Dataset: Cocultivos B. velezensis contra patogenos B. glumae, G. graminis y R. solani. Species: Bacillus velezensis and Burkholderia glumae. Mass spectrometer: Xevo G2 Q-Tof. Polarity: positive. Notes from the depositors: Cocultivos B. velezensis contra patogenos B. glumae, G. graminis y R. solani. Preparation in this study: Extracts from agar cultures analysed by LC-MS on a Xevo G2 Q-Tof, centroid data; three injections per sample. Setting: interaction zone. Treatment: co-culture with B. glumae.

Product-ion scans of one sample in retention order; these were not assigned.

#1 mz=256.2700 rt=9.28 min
peaks = [(57.0711,7),(72.0487,15),(79.0563,7),(84.0867,4),(87.0724,4),(91.0585,3),(91.9404,5),(93.0786,6),(97.1027,4),(100.0731,4),(102.0936,8),(105.0391,5),(111.0853,3),(116.1093,17),(116.9482,4),(130.1320,4),(132.0101,4),(149.0931,3),(169.1046,4),(186.1044,5),(256.2695,100)]

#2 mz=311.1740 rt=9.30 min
peaks = [(77.0411,6),(91.0579,6),(105.0733,10),(107.0529,7),(118.0821,13),(133.1058,5),(135.0484,69),(136.0517,4),(146.0770,17),(161.1010,100),(162.1041,10)]

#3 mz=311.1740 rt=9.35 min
peaks = [(77.0425,5),(91.0592,7),(105.0730,9),(107.0535,5),(117.0719,4),(118.0817,12),(133.1047,5),(135.0480,72),(136.0530,5),(146.0770,15),(161.1009,100),(162.1051,10)]

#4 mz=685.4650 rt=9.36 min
peaks = [(86.1003,48),(87.1032,8),(141.1000,4),(154.1652,16),(185.1683,13),(186.1726,4),(199.1864,100),(200.1906,13),(201.1291,60),(202.1490,4),(213.1676,15),(215.0952,6),(215.1115,11),(227.1792,71),(228.1859,6),(229.1264,16),(245.1923,12),(296.1972,6),(310.1719,4),(328.1962,28),(342.2104,7),(343.2309,4),(413.2841,6),(441.2804,10),(508.1867,5),(526.3799,7)]

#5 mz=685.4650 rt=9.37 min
peaks = [(86.1008,50),(136.0677,5),(154.1641,6),(155.1221,7),(157.1095,5),(183.1197,9),(185.1708,23),(187.1127,6),(199.1859,100),(200.1893,22),(201.1306,68),(202.1313,5),(215.1082,5),(227.1810,57),(228.1846,12),(229.1248,21),(230.1244,7),(245.1965,17),(267.2524,8),(282.1872,8),(295.2448,11),(296.2048,6),(328.1987,22),(329.1955,7),(342.2133,7),(395.2653,6),(397.2610,6),(441.2849,8)]

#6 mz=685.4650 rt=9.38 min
peaks = [(86.1010,68),(132.1059,7),(154.1654,6),(169.1054,7),(183.1211,8),(185.1671,21),(199.1876,100),(200.1883,10),(201.1298,50),(213.1695,7),(215.1087,13),(227.1811,76),(228.1849,8),(230.1279,7),(253.2365,6),(267.2514,15),(281.2347,10),(282.1909,4),(296.2042,13),(310.1215,4),(328.1966,27),(329.1930,5),(342.2058,11),(350.2902,7),(395.2853,6),(396.2822,5),(554.3792,6)]

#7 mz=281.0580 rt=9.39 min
peaks = [(67.0590,36),(69.0730,60),(70.0689,9),(71.0926,10),(72.0837,10),(77.0424,24),(79.0578,59),(81.0731,66),(82.0769,8),(83.0521,22),(83.0902,57),(84.0847,9),(85.1056,10),(86.0653,20),(91.0596,55),(93.0746,74),(94.0702,36),(95.0888,100),(97.0699,39),(97.1046,71),(100.0768,26),(105.0767,10),(107.0902,54),(109.1045,41),(111.0864,28),(121.1052,50),(125.1019,9),(135.1210,11),(149.1418,17),(178.9693,11),(192.9819,9),(222.9365,14),(240.2741,17),(248.9944,29),(250.0021,17),(250.9699,22)]

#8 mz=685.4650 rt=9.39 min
peaks = [(72.0810,5),(86.0992,58),(140.1474,4),(154.1684,7),(155.1202,4),(183.1186,19),(185.1720,24),(187.1083,9),(199.1850,100),(200.1971,5),(201.1311,79),(202.1342,6),(213.1679,12),(215.1051,5),(227.1808,93),(229.1262,15),(245.1969,20),(269.2086,4),(279.1854,10),(295.2433,5),(296.2085,13),(328.1776,6),(328.1973,18),(342.2206,7),(350.2652,4),(395.2939,4),(410.2802,6),(441.2608,9),(610.4080,5)]

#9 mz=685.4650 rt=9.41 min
peaks = [(86.0981,76),(183.1055,8),(183.1186,15),(187.1135,6),(199.1862,100),(200.1884,14),(201.1303,38),(202.1395,4),(211.1130,5),(227.1822,59),(229.1205,18),(267.2455,11),(295.2323,4),(296.2062,7),(297.2086,5),(328.1942,13)]

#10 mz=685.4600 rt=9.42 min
peaks = [(72.0832,4),(86.0996,60),(156.0399,9),(183.1191,9),(186.0871,5),(199.1864,100),(201.1301,44),(202.1274,9),(209.1703,8),(213.1665,9),(215.1102,9),(227.1818,57),(229.1217,11),(245.1950,9),(267.2468,6),(295.2395,5),(296.2065,8),(297.2038,5),(300.1958,8),(328.1876,19),(342.2098,9),(396.2561,5),(405.4492,9),(413.2763,4),(423.2711,4),(441.2757,6),(526.3477,4),(649.3846,4)]

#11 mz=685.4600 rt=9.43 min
peaks = [(70.0313,4),(72.0842,4),(86.1008,65),(132.1041,4),(154.1636,6),(156.1050,4),(169.1034,5),(183.1154,9),(185.1659,10),(186.1768,9),(199.1848,100),(200.1931,8),(201.1294,45),(203.1254,10),(213.1712,9),(215.1053,27),(227.1810,77),(227.2732,5),(228.1862,22),(229.1250,24),(245.1835,7),(267.2516,15),(282.1808,5),(296.1887,5),(296.2101,7),(324.1938,4),(326.2598,6),(328.1987,30),(342.2132,4),(352.1894,5),(395.2773,8),(396.2591,5),(413.2789,11),(441.2686,5),(441.2909,13),(507.2644,4)]

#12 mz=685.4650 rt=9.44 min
peaks = [(72.0851,5),(73.0517,11),(86.1001,42),(98.0237,5),(141.1070,7),(154.1673,9),(155.1210,7),(169.1005,5),(183.1189,5),(185.1738,10),(186.1742,7),(193.0877,5),(199.1865,100),(201.1270,69),(213.1602,5),(213.1757,4),(215.1148,5),(227.1818,52),(228.1769,7),(229.1234,26),(245.1881,10),(253.2323,4),(267.2446,7),(281.2268,6),(296.1364,6),(296.2013,9),(297.1949,5),(314.2162,4),(326.2472,4),(328.1912,37),(342.2076,23),(343.2159,6),(360.2220,5),(396.2583,10),(441.2836,6),(471.2641,6)]

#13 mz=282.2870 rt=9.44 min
peaks = [(55.0591,9),(67.0558,8),(69.0357,9),(69.0714,89),(71.0513,7),(72.0854,7),(77.0442,9),(79.0577,51),(81.0738,76),(83.0886,100),(84.0808,5),(84.0929,10),(85.1049,26),(86.0639,17),(91.0601,40),(93.0741,71),(94.0780,9),(95.0874,85),(96.0922,10),(97.0682,56),(97.1046,82),(100.0791,20),(105.0721,8),(107.0885,69),(109.0010,6),(109.1079,30),(111.0856,17),(114.0958,7),(121.1052,45),(122.1092,11),(128.1479,8),(135.1222,23),(139.1123,9),(156.1806,9),(170.1973,6),(280.1382,7)]

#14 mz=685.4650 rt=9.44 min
peaks = [(72.0851,5),(86.1005,65),(154.1632,21),(155.1180,5),(184.1229,7),(185.1729,10),(198.0834,4),(199.1848,100),(200.1866,22),(201.1295,46),(215.1037,12),(225.0949,4),(227.1795,66),(228.1851,11),(229.1229,31),(245.1923,12),(254.2403,5),(267.2577,8),(295.2510,10),(296.2089,11),(328.1879,33),(342.2120,5),(343.2207,9),(395.2738,15),(396.2864,9),(403.1411,7),(405.2610,7),(423.4848,5),(441.2696,11),(463.4080,6)]

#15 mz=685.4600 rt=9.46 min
peaks = [(86.1005,85),(126.0597,7),(141.1117,10),(169.0956,13),(185.1760,19),(199.1883,100),(200.1853,10),(201.1278,95),(202.1296,19),(215.1062,21),(227.1829,100),(228.0678,7),(229.1226,31),(232.0895,8),(245.1979,17),(253.2253,15),(254.2324,9),(256.2014,14),(261.1348,9),(264.1898,12),(267.2576,20),(295.2439,10),(296.2055,13),(310.1916,11),(324.2287,9),(328.1929,63),(329.1931,13),(388.0864,22),(396.2607,30),(413.2805,11),(431.1045,9),(459.2813,16),(508.1641,11),(555.3562,13),(625.4290,9),(685.4573,10)]

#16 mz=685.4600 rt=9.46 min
peaks = [(72.0851,10),(86.1005,33),(132.1091,7),(133.1098,5),(154.1658,6),(183.1152,15),(187.1126,7),(195.1569,5),(199.1851,100),(200.1921,15),(201.1274,48),(202.1438,8),(213.1686,12),(215.1147,20),(227.1820,66),(229.1234,22),(240.1788,6),(245.1370,6),(248.1329,5),(253.2305,6),(254.2464,5),(267.2643,16),(284.1685,4),(293.9889,5),(325.1896,7),(328.1988,12),(339.2999,5),(341.2793,5),(342.1950,16),(412.3180,9),(413.3147,4),(441.2729,18),(455.3002,5),(527.3582,5),(563.0284,6),(584.7776,5)]

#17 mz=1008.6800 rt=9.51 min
peaks = [(86.0997,33),(185.1709,8),(199.1861,36),(201.1282,37),(212.2047,10),(213.1647,9),(227.1812,66),(229.1243,22),(245.1922,18),(255.1772,9),(283.2068,13),(296.2028,11),(296.2310,10),(311.2049,7),(324.2246,73),(325.2279,11),(326.2502,8),(328.1948,39),(342.2273,100),(343.2343,11),(360.2171,7),(395.2732,14),(396.2589,9),(413.2854,8),(427.3225,8),(437.3094,41),(441.2819,59),(455.3174,64),(456.3218,11),(526.3695,9),(550.3984,11),(554.3722,12),(568.4089,28),(667.4690,8),(685.4639,31),(686.4594,8)]

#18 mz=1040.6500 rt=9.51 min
peaks = [(86.1002,28),(104.0582,11),(172.1196,14),(185.1618,15),(201.1289,53),(209.1913,11),(217.1442,72),(229.1251,21),(245.1384,71),(245.1904,18),(246.1362,12),(314.1610,12),(314.2061,9),(320.2225,21),(328.1931,39),(338.2393,100),(339.2482,10),(342.2092,13),(344.2076,24),(356.2516,94),(357.3242,15),(360.1631,21),(413.2291,11),(413.2828,9),(441.2790,17),(459.2389,66),(469.2794,19),(469.3329,26),(471.2857,11),(473.2632,9),(487.2924,21),(600.3792,24),(685.4087,10),(700.4717,10),(703.4203,29),(704.4222,13)]

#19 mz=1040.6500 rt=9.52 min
peaks = [(84.0480,10),(86.0994,33),(104.0583,11),(172.1181,9),(185.1725,9),(199.1865,11),(201.1280,33),(217.1417,49),(227.1822,10),(229.1253,20),(245.1379,51),(245.1884,14),(310.2415,11),(328.1936,52),(338.2403,100),(339.1722,8),(339.2471,10),(342.2107,13),(344.2058,11),(356.2508,70),(357.2523,13),(357.3232,9),(360.1657,15),(413.2255,11),(441.2822,12),(451.3151,23),(459.2345,39),(469.2830,20),(469.3391,16),(473.2458,10),(487.2932,28),(488.2946,12),(582.3843,10),(600.3813,18),(703.4167,30),(704.4335,9)]

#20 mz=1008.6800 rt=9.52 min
peaks = [(86.0995,44),(130.0542,7),(185.1702,8),(199.1874,44),(201.1285,31),(213.1632,7),(227.1814,62),(228.1851,7),(229.1238,25),(243.1417,8),(245.1934,13),(283.2104,12),(296.2058,12),(324.2220,65),(328.1927,47),(342.2265,100),(343.2383,8),(343.3019,10),(360.2216,8),(395.2773,19),(396.2665,11),(409.3080,8),(419.3009,7),(437.3118,34),(438.3128,8),(441.2802,50),(442.2831,13),(455.3182,62),(456.3187,11),(550.3973,14),(554.3687,7),(568.4033,29),(569.3992,10),(667.4628,8),(685.4611,26),(686.4645,8)]

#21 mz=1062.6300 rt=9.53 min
peaks = [(409.2275,2),(481.2196,2),(612.3168,2),(675.4290,1),(725.3987,5),(726.4056,1),(746.4636,3),(747.4619,1),(818.4482,6),(819.4510,2),(836.4438,3),(837.4594,1),(949.5491,5),(950.5491,2),(990.6434,2),(1062.6351,100)]

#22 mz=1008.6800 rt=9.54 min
peaks = [(86.1003,37),(130.0538,12),(199.1853,46),(201.1286,28),(212.2075,8),(213.1653,10),(227.1810,70),(228.1834,9),(229.1246,30),(245.1932,19),(269.1909,8),(283.2105,16),(285.1551,8),(296.2002,9),(296.2323,9),(311.2040,10),(324.2241,80),(325.2250,8),(328.1927,37),(342.2243,100),(395.2727,15),(396.2628,11),(409.3121,10),(413.2877,10),(427.3233,10),(437.3094,40),(438.3096,8),(441.2789,50),(455.3157,67),(456.3229,13),(540.4114,9),(550.3996,12),(554.3763,12),(568.4052,32),(667.4691,12),(685.4618,21)]

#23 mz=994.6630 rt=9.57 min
peaks = [(86.1002,37),(183.1191,8),(185.1700,20),(199.1874,39),(201.1274,32),(213.1669,11),(227.1826,68),(229.1232,39),(231.1766,21),(283.1725,9),(283.2110,10),(285.1547,10),(296.2170,13),(310.2079,8),(311.2039,8),(314.2390,7),(324.2248,56),(325.2263,8),(326.2509,11),(328.1971,73),(342.2311,100),(343.2407,10),(395.2722,14),(396.2617,12),(413.2923,10),(423.2925,8),(437.3081,36),(438.3105,11),(441.2859,71),(442.2870,11),(455.3187,55),(526.3828,15),(554.3807,21),(568.4105,15),(671.4456,23),(672.4504,7)]

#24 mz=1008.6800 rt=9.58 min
peaks = [(86.0992,36),(183.1178,8),(185.1689,7),(199.1860,41),(201.1292,34),(227.1822,67),(229.1256,23),(245.1946,17),(283.2070,12),(296.2057,7),(296.2292,7),(324.2241,78),(325.2262,11),(326.2521,9),(328.1945,49),(342.2284,100),(343.2350,12),(343.3024,9),(395.2773,18),(396.2646,9),(409.3167,7),(419.3016,6),(427.3199,8),(437.3115,39),(438.3127,7),(441.2820,47),(442.2881,7),(455.3187,62),(456.3191,11),(526.3763,9),(550.3962,9),(554.3705,11),(568.4058,23),(667.4572,8),(685.4639,22),(686.4673,9)]

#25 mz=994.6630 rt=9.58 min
peaks = [(86.0999,35),(130.0536,8),(185.1705,19),(199.1856,47),(201.1285,33),(213.1660,16),(227.1812,68),(229.1242,27),(231.1779,16),(243.1415,7),(283.1750,7),(296.2336,9),(314.2406,8),(324.2245,67),(326.2498,10),(328.1966,73),(329.2851,9),(342.2308,100),(343.2336,11),(346.2045,11),(395.2753,15),(396.2574,9),(413.2951,14),(423.2704,10),(437.3104,32),(441.2867,71),(442.2790,10),(445.2824,8),(455.3188,56),(456.3199,8),(526.3799,12),(550.3987,10),(554.3767,18),(568.4072,15),(667.4785,9),(671.4453,23)]

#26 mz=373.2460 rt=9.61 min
peaks = [(82.8796,24),(91.0569,57),(97.1095,29),(100.0801,25),(106.0951,27),(109.1021,31),(120.0790,24),(180.1244,25),(185.1103,24),(193.2134,29),(196.0945,34),(226.9067,24),(229.1197,100),(230.1284,24),(244.1327,33),(252.9455,27),(270.9830,30),(288.2947,30),(355.0809,24)]

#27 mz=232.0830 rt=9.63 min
peaks = [(77.0427,4),(150.0502,7),(151.0588,39),(152.0647,7),(175.0583,5),(176.0672,100),(177.0720,41),(178.0767,5),(201.0637,5),(202.0705,11),(203.0788,67),(204.0849,26),(232.0815,13)]

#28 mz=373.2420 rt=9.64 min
peaks = [(73.0499,5),(88.0812,25),(91.0591,26),(92.0573,6),(95.0894,7),(106.0854,11),(123.0859,10),(133.0157,6),(138.1096,6),(144.0508,8),(147.1200,6),(149.0657,12),(159.1228,6),(203.0742,6),(206.1099,6),(229.1201,5),(229.1379,9),(230.1288,6),(269.0031,9),(290.1218,6),(311.3113,8),(318.1157,6),(354.4077,8),(373.2458,100)]

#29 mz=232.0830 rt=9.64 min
peaks = [(150.0513,6),(151.0590,43),(152.0627,8),(175.0601,5),(176.0670,100),(177.0712,48),(178.0769,5),(201.0635,6),(202.0705,15),(203.0789,76),(204.0851,30),(205.0877,5),(232.0827,12)]

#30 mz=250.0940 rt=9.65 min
peaks = [(77.0417,12),(104.0523,4),(105.0372,15),(151.0584,29),(152.0654,9),(176.0669,96),(177.0731,55),(178.0805,21),(201.0646,4),(202.0694,12),(203.0786,100),(204.0857,63),(205.0891,9),(232.0821,13)]

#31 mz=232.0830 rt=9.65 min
peaks = [(150.0510,5),(151.0587,35),(152.0629,6),(175.0596,6),(176.0668,100),(177.0712,37),(178.0782,6),(202.0717,9),(203.0782,59),(204.0844,29),(232.0831,10)]

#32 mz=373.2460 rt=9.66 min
peaks = [(74.0043,6),(81.0751,8),(85.0533,6),(88.0788,6),(91.0584,18),(93.0700,7),(93.0778,7),(106.0889,19),(106.0985,10),(121.0709,8),(133.0978,12),(173.0414,5),(185.1508,6),(205.8799,9),(229.1182,6),(229.1412,6),(230.1281,6),(233.2022,6),(237.0701,8),(244.2077,6),(257.0482,6),(263.7864,5),(267.0194,6),(268.9879,12),(284.2438,7),(303.1367,6),(313.1153,10),(313.3063,6),(335.0937,6),(340.2048,8),(373.2495,100)]

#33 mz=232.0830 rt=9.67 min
peaks = [(150.0500,5),(151.0590,41),(152.0658,8),(176.0667,100),(177.0717,42),(178.0808,6),(201.0656,7),(202.0690,20),(203.0787,60),(204.0851,26),(232.0803,13)]

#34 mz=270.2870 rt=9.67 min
peaks = [(71.0923,9),(77.0424,13),(86.0625,5),(88.0795,12),(100.0790,5),(102.0932,18),(105.0374,6),(116.1110,29),(151.0592,53),(152.0600,8),(170.1021,5),(176.0676,100),(177.0751,35),(186.1880,6),(202.0728,15),(203.0792,77),(204.0876,51),(205.0898,4),(211.7731,4),(214.2247,9),(232.0826,82),(270.2904,77)]

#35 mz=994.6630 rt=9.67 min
peaks = [(86.0993,29),(183.1166,12),(185.1699,16),(199.1850,38),(201.1293,29),(213.1643,14),(227.1804,59),(228.1832,9),(229.1236,27),(231.1777,19),(283.2065,12),(296.2237,12),(311.1999,9),(324.2232,54),(326.2478,17),(328.1953,48),(329.1937,11),(329.2837,10),(342.2292,100),(343.2401,10),(346.2057,11),(395.2779,18),(409.3121,7),(413.3105,9),(419.2977,7),(437.3102,39),(438.3049,7),(441.2821,56),(455.3183,51),(456.3229,12),(526.3786,7),(550.3925,13),(554.3883,16),(568.4047,17),(569.4149,7),(671.4511,27)]

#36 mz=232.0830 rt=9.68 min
peaks = [(126.0395,6),(150.0479,7),(151.0588,29),(152.0631,8),(176.0674,100),(177.0717,33),(178.0691,5),(201.0619,8),(202.0678,8),(203.0787,81),(204.0853,29),(232.0838,13)]

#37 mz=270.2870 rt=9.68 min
peaks = [(69.0733,8),(70.0741,4),(80.0625,5),(82.0632,5),(83.0907,4),(88.0806,24),(91.0555,4),(100.0854,4),(101.0722,4),(102.0941,74),(105.0404,6),(111.0830,5),(114.1366,10),(116.1120,22),(131.1289,9),(151.0570,29),(152.0676,9),(154.0402,5),(163.0704,5),(167.0871,5),(176.0679,99),(177.0759,44),(186.1935,4),(201.0654,11),(202.0708,15),(203.0795,100),(204.0771,14),(204.0892,44),(205.0860,19),(210.1460,4),(214.1603,4),(232.0822,66),(233.0811,27),(252.2761,6),(254.1626,6),(270.2840,77)]

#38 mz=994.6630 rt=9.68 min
peaks = [(86.0995,36),(185.1684,15),(199.1843,53),(201.1291,47),(212.2090,13),(213.1667,16),(227.1806,88),(229.1246,33),(231.1765,26),(253.2237,10),(269.1907,12),(281.2253,9),(283.1697,13),(283.2086,15),(296.2284,14),(297.1904,11),(314.2363,15),(324.2254,65),(325.2254,11),(328.1940,59),(329.1978,11),(342.2310,100),(346.2036,10),(381.2571,11),(395.2825,14),(396.2594,10),(409.3153,13),(423.2775,10),(437.3084,33),(441.2848,60),(442.2905,12),(455.3199,61),(526.3677,14),(554.3828,19),(568.4123,16),(671.4431,22)]

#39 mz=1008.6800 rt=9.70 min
peaks = [(86.1004,45),(183.1184,9),(185.1713,8),(199.1864,47),(200.1803,10),(201.1297,35),(212.2058,11),(213.1667,14),(227.1805,57),(229.1239,28),(245.1927,22),(283.2130,8),(296.2276,15),(314.2326,10),(324.2250,82),(325.2282,12),(328.1944,70),(342.2302,100),(343.3024,8),(360.2180,9),(395.2772,19),(396.2693,9),(409.3097,13),(427.3268,9),(437.3077,41),(441.2837,48),(442.2842,9),(455.3191,57),(456.3305,10),(457.2617,10),(540.4154,11),(550.4007,11),(568.4070,24),(569.4058,11),(685.4670,32),(686.4616,10)]

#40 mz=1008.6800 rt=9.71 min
peaks = [(86.1002,42),(185.1696,17),(199.1859,52),(201.1297,40),(213.1658,12),(227.1815,71),(229.1240,31),(245.1909,25),(283.1743,9),(283.2110,12),(296.2040,11),(296.2295,13),(311.2020,9),(324.2242,72),(326.2491,9),(328.1942,55),(342.2308,100),(343.2355,10),(343.3055,10),(360.2238,9),(391.3021,9),(395.2737,19),(413.2878,15),(423.2735,10),(437.3107,34),(441.2791,54),(455.3183,54),(456.3225,13),(532.3809,10),(540.4092,9),(550.4015,15),(554.3575,9),(568.4073,28),(572.3732,11),(667.4611,9),(685.4630,34)]
